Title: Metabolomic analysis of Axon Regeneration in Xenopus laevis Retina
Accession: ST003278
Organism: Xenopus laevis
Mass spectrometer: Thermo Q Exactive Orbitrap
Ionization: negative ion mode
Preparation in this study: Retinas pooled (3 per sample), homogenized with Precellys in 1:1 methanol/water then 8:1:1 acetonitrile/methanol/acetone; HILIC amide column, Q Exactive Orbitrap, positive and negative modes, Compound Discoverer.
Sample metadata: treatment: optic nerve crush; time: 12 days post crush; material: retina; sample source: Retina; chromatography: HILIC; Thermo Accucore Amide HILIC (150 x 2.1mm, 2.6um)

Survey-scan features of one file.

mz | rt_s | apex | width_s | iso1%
173.0844 | 323 | 1.4e5 | 6 | -
102.9556 | 323 | 1.3e5 | 6 | -
125.8992 | 323 | 1.2e5 | 8 | -
189.9310 | 323 | 1.1e5 | 12 | -
92.9268 | 323 | 9.7e4 | 6 | -
84.9499 | 323 | 9.6e4 | 7 | -
125.8981 | 323 | 8.9e4 | 7 | -
204.9437 | 323 | 8.7e4 | 12 | -
104.9527 | 323 | 5.1e4 | 7 | -
258.9160 | 323 | 4.3e4 | 7 | -
238.8582 | 323 | 4.1e4 | 6 | -
156.0557 | 323 | 3.8e4 | 6 | -
248.8871 | 323 | 3.5e4 | 6 | -
144.9765 | 323 | 3.4e4 | 9 | -
174.8642 | 323 | 3.2e4 | 6 | -
159.8685 | 323 | 2.8e4 | 5 | -
128.8770 | 323 | 2.4e4 | 7 | -
245.9473 | 323 | 1.5e4 | 15 | -
159.8780 | 323 | 1.5e4 | 9 | -
182.8994 | 323 | 1.5e4 | 7 | -
242.9435 | 323 | 1.4e4 | 13 | -
114.9887 | 323 | 1.4e4 | 22 | -
224.0772 | 323 | 1.4e4 | 16 | -
117.9276 | 323 | 1.3e4 | 15 | -
238.0930 | 323 | 1.2e4 | 16 | -
135.9119 | 323 | 9.3e3 | 9 | -
160.8382 | 324 | 8.8e4 | 5 | -
152.8828 | 324 | 2.7e4 | 6 | -
91.8757 | 324 | 2.2e4 | 9 | -
87.7207 | 324 | 2.0e4 | 8 | -
142.9808 | 324 | 1.9e4 | 13 | -
118.9296 | 324 | 1.7e4 | 10 | -
87.7166 | 324 | 1.7e4 | 17 | -
127.0002 | 324 | 1.6e4 | 17 | -
336.0780 | 324 | 1.5e4 | 17 | -
137.0081 | 325 | 1.1e5 | 8 | -
87.7184 | 325 | 4.4e4 | 7 | -
160.8455 | 325 | 4.0e4 | 5 | -
789.4594 | 325 | 2.7e4 | 6 | -
87.7192 | 325 | 2.3e4 | 8 | -
87.7210 | 325 | 2.0e4 | 10 | -
789.4415 | 325 | 1.9e4 | 8 | -
119.9459 | 325 | 1.8e4 | 7 | -
166.8341 | 325 | 1.7e4 | 7 | -
228.9027 | 325 | 1.5e4 | 5 | -
344.9791 | 325 | 1.2e4 | 22 | -
160.8450 | 326 | 4.8e4 | 3 | -
183.8972 | 328 | 5.1e3 | 13 | -
162.9815 | 329 | 7.7e4 | 20 | -
150.8878 | 329 | 6.0e4 | 5 | -
386.0748 | 329 | 3.5e4 | 5 | -
195.8056 | 329 | 2.6e4 | 4 | -
285.9087 | 329 | 1.9e4 | 6 | -
208.9341 | 329 | 1.4e4 | 9 | -
239.9128 | 329 | 1.1e4 | 5 | -
418.0809 | 329 | 1.0e4 | 9 | -
153.9912 | 329 | 9.5e3 | 14 | -
185.8650 | 329 | 8.8e3 | 7 | -
188.9711 | 329 | 8.7e3 | 8 | -
297.8692 | 329 | 8.7e3 | 5 | -
206.9441 | 329 | 8.3e3 | 9 | -
258.9847 | 329 | 8.0e3 | 16 | -
127.8689 | 329 | 6.6e3 | 7 | -
178.9035 | 329 | 6.4e3 | 10 | -
257.9190 | 329 | 6.0e3 | 12 | -
131.0345 | 329 | 5.9e3 | 6 | -
92.0059 | 330 | 2.5e5 | 5 | -
173.0843 | 330 | 5.4e4 | 6 | 12
421.2267 | 330 | 9.9e3 | 6 | -
252.1087 | 330 | 9.2e3 | 6 | -
94.9893 | 330 | 7.9e3 | 15 | -
135.0189 | 330 | 6.7e3 | 19 | -
167.8336 | 330 | 5.3e3 | 7 | -
191.9307 | 330 | 5.1e3 | 10 | -
172.0833 | 331 | 2.7e4 | 8 | -
208.9874 | 331 | 7.0e3 | 5 | -
441.3784 | 331 | 5.2e3 | 8 | -
294.9822 | 333 | 7.0e3 | 14 | -
121.0284 | 333 | 5.5e3 | 9 | -
144.8930 | 333 | 5.2e3 | 9 | -
167.8358 | 334 | 6.3e3 | 10 | -
138.9058 | 334 | 5.8e3 | 10 | -
105.0181 | 335 | 1.3e5 | 9 | -
187.8604 | 335 | 5.4e4 | 4 | -
165.0003 | 335 | 1.4e4 | 9 | -
170.8324 | 335 | 1.0e4 | 6 | -
168.8354 | 335 | 8.2e3 | 5 | -
186.8828 | 335 | 7.9e3 | 14 | -
231.8180 | 335 | 6.6e3 | 6 | -
172.8294 | 335 | 6.5e3 | 4 | -
81.9769 | 335 | 5.5e3 | 7 | -
96.9588 | 335 | 5.4e3 | 8 | -
180.9723 | 336 | 1.1e5 | 7 | -
102.9556 | 336 | 1.0e5 | 12 | -
159.8685 | 336 | 4.5e4 | 15 | -
225.7954 | 336 | 4.4e4 | 6 | -
224.8032 | 336 | 3.2e4 | 8 | -
226.8012 | 336 | 1.4e4 | 18 | -
162.9020 | 336 | 1.3e4 | 18 | -
382.1636 | 336 | 1.0e4 | 12 | -
383.1572 | 336 | 9.4e3 | 17 | -
328.1279 | 336 | 8.4e3 | 10 | -
250.8841 | 336 | 8.1e3 | 10 | -
309.9583 | 336 | 7.1e3 | 7 | -
139.0009 | 336 | 6.1e3 | 13 | -
247.8900 | 336 | 6.0e3 | 13 | -
144.8939 | 336 | 5.3e3 | 12 | -
219.0903 | 336 | 5.1e3 | 15 | -
155.8732 | 337 | 2.7e5 | 6 | -
157.8702 | 338 | 6.3e4 | 17 | -
186.1030 | 338 | 4.5e4 | 3 | -
178.8147 | 338 | 1.5e4 | 17 | -
176.8166 | 338 | 1.1e4 | 18 | -
177.8647 | 338 | 8.5e3 | 18 | -
100.0027 | 338 | 7.9e3 | 6 | -
251.1149 | 338 | 5.1e3 | 9 | -
150.8884 | 339 | 2.9e4 | 4 | -
164.8991 | 339 | 6.1e3 | 17 | -
155.8732 | 340 | 2.4e5 | 3 | -
144.9224 | 340 | 8.0e4 | 5 | -
116.9273 | 340 | 5.5e4 | 4 | -
129.9747 | 340 | 1.5e4 | 15 | -
82.9528 | 341 | 1.8e5 | 7 | -
160.8414 | 341 | 7.4e4 | 4 | -
172.0836 | 341 | 1.8e4 | 9 | -
144.9908 | 341 | 1.4e4 | 6 | -
105.9592 | 341 | 1.0e4 | 6 | -
218.9630 | 341 | 1.0e4 | 15 | -
172.0926 | 341 | 7.9e3 | 14 | -
132.8708 | 341 | 7.9e3 | 17 | -
298.0964 | 341 | 5.9e3 | 15 | -
197.9626 | 341 | 5.8e3 | 6 | -
188.8969 | 341 | 5.1e3 | 10 | -
180.9723 | 342 | 1.4e5 | 10 | -
162.8383 | 342 | 1.4e5 | 7 | -
170.9434 | 342 | 3.9e4 | 14 | -
238.9315 | 342 | 2.1e4 | 16 | -
230.8996 | 342 | 5.6e3 | 13 | -
167.9309 | 343 | 7.1e3 | 10 | -
221.8002 | 344 | 7.4e4 | 4 | -
248.9604 | 344 | 5.6e4 | 10 | 5
135.9699 | 344 | 4.1e4 | 15 | -
224.8032 | 344 | 2.8e4 | 7 | -
129.9747 | 344 | 2.2e4 | 4 | -
194.9881 | 344 | 1.8e4 | 8 | -
132.8640 | 344 | 1.6e4 | 4 | -
231.0708 | 344 | 1.1e4 | 7 | -
182.0218 | 344 | 1.1e4 | 14 | -
126.9039 | 344 | 1.0e4 | 9 | -
240.9286 | 344 | 9.3e3 | 8 | -
384.9356 | 344 | 8.8e3 | 6 | -
326.9036 | 344 | 8.5e3 | 6 | -
152.9376 | 344 | 8.2e3 | 14 | -
222.7901 | 344 | 8.2e3 | 14 | -
296.8903 | 344 | 6.4e3 | 12 | -
190.8939 | 344 | 6.0e3 | 10 | -
264.9345 | 344 | 5.3e3 | 13 | -
136.8622 | 345 | 1.6e5 | 4 | -
218.0931 | 347 | 1.5e5 | 7 | -
104.9526 | 347 | 1.2e4 | 7 | -
178.8797 | 347 | 9.2e3 | 20 | -
173.0843 | 348 | 1.4e4 | 9 | -
192.0507 | 348 | 9.5e3 | 15 | -
244.0956 | 350 | 5.4e3 | 7 | -
162.8382 | 351 | 3.7e4 | 7 | -
150.9406 | 351 | 1.9e4 | 15 | -
254.1245 | 351 | 8.8e3 | 7 | -
146.9074 | 351 | 8.2e3 | 22 | -
254.7626 | 351 | 5.6e3 | 14 | -
134.8649 | 357 | 1.7e5 | 8 | -
157.8713 | 357 | 2.9e4 | 4 | -
248.9604 | 358 | 5.0e4 | 5 | -
102.9556 | 358 | 3.7e4 | 12 | -
190.9278 | 358 | 2.9e4 | 5 | -
170.9434 | 358 | 2.4e4 | 4 | -
238.9314 | 358 | 2.3e4 | 5 | -
316.9479 | 358 | 2.0e4 | 5 | -
164.8352 | 358 | 1.8e4 | 5 | -
172.8671 | 358 | 1.4e4 | 5 | -
258.9159 | 358 | 1.3e4 | 5 | -
127.0002 | 358 | 1.2e4 | 5 | -
306.9192 | 358 | 1.1e4 | 5 | -
128.9585 | 358 | 1.0e4 | 4 | -
104.9526 | 358 | 1.0e4 | 7 | -
204.9436 | 358 | 8.5e3 | 6 | -
172.9405 | 358 | 8.3e3 | 5 | -
129.9747 | 358 | 7.4e3 | 8 | -
146.9376 | 358 | 7.4e3 | 6 | -
374.9067 | 358 | 7.2e3 | 7 | -
228.9026 | 358 | 6.9e3 | 4 | -
240.9286 | 358 | 6.3e3 | 5 | -
162.8382 | 359 | 5.9e4 | 4 | -
384.9355 | 359 | 8.3e3 | 5 | -
326.9034 | 359 | 6.7e3 | 5 | -
82.9706 | 363 | 9.8e3 | 4 | -
91.0027 | 366 | 5.1e3 | 7 | -
180.9723 | 367 | 7.4e4 | 4 | -
160.8411 | 367 | 6.3e4 | 4 | -
162.8382 | 367 | 5.8e4 | 4 | -
248.9603 | 367 | 3.7e4 | 4 | -
